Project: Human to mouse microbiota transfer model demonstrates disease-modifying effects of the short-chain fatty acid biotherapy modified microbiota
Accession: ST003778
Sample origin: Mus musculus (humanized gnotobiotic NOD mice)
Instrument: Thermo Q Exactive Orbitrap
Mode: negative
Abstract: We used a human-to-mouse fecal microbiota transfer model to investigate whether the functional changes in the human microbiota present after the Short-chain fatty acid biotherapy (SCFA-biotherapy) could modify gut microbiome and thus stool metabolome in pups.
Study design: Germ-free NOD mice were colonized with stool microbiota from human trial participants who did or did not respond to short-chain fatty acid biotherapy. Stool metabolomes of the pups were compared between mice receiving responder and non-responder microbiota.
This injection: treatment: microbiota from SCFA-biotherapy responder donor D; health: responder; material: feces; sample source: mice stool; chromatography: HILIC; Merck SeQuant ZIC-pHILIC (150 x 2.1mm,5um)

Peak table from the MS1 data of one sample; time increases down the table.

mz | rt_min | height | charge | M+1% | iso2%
103.0399 | 27.51 | 3.6e5 | - | - | -
678.4989 | 27.54 | 2.4e6 | - | - | -
381.2029 | 27.54 | 5.2e5 | 1 | 26 | -
233.1545 | 27.54 | 3.5e5 | - | - | -
205.1596 | 27.55 | 1.3e6 | 1 | 16 | -
237.1241 | 27.55 | 7.3e5 | - | - | -
96.9599 | 27.55 | 3.1e5 | - | - | -
761.4772 | 27.60 | 4.1e5 | - | - | -
473.3105 | 27.61 | 6.5e5 | - | - | -
107.0361 | 27.61 | 2.9e5 | - | - | -
106.0409 | 27.63 | 1.1e6 | - | - | -
265.1476 | 27.65 | 6.8e5 | 1 | 19 | -
679.5021 | 27.65 | 6.0e5 | 1 | 21 | -
699.4777 | 27.65 | 3.0e5 | 1 | 48 | -
250.1447 | 27.66 | 5.0e5 | 1 | 15 | -
297.2434 | 27.68 | 2.7e5 | - | - | -
299.2590 | 27.69 | 2.8e5 | - | - | -
271.2278 | 27.69 | 2.7e5 | - | - | -
309.1735 | 27.72 | 2.8e5 | 1 | 33 | 73
741.5006 | 27.74 | 9.6e5 | - | - | -
90.9712 | 28.01 | 2.7e5 | - | - | -
400.8673 | 28.03 | 3.2e5 | - | - | -
334.8959 | 28.05 | 3.6e5 | - | - | -
535.2883 | 28.08 | 1.4e6 | 1 | 31 | 38
106.0409 | 28.09 | 6.3e5 | - | - | -
713.4733 | 28.25 | 4.0e5 | - | - | -
162.3289 | 28.26 | 3.8e5 | 3 | 21 | -
531.2548 | 28.28 | 4.1e5 | 1 | 34 | 97
307.0040 | 28.28 | 2.7e5 | 2 | 31 | -
516.3301 | 28.29 | 5.6e5 | - | - | -
214.9942 | 28.29 | 2.8e5 | - | - | -
169.4864 | 28.29 | 2.7e5 | - | - | -
204.3334 | 28.35 | 7.1e5 | 3 | 30 | -
288.1563 | 28.35 | 4.3e5 | - | - | -
106.0409 | 28.63 | 1.7e6 | 1 | 5 | -
150.0017 | 28.65 | 1.4e6 | - | - | -
167.9316 | 28.74 | 3.0e5 | - | - | -
146.9658 | 28.99 | 1.6e6 | - | - | -
106.0409 | 29.62 | 1.4e6 | 1 | 6 | -
96.9697 | 29.70 | 2.6e5 | - | - | -
106.0409 | 30.09 | 2.6e6 | 1 | 4 | -
109.0406 | 30.09 | 4.5e5 | - | - | -
107.0362 | 30.20 | 3.3e5 | - | - | -
107.0361 | 30.73 | 2.8e5 | - | - | -
106.0409 | 30.78 | 2.0e6 | 1 | 6 | -
109.0406 | 30.78 | 4.4e5 | - | - | -
106.0409 | 31.19 | 1.2e6 | - | - | -
106.0409 | 31.40 | 1.5e6 | 1 | 5 | -
107.0361 | 31.40 | 2.9e5 | - | - | -
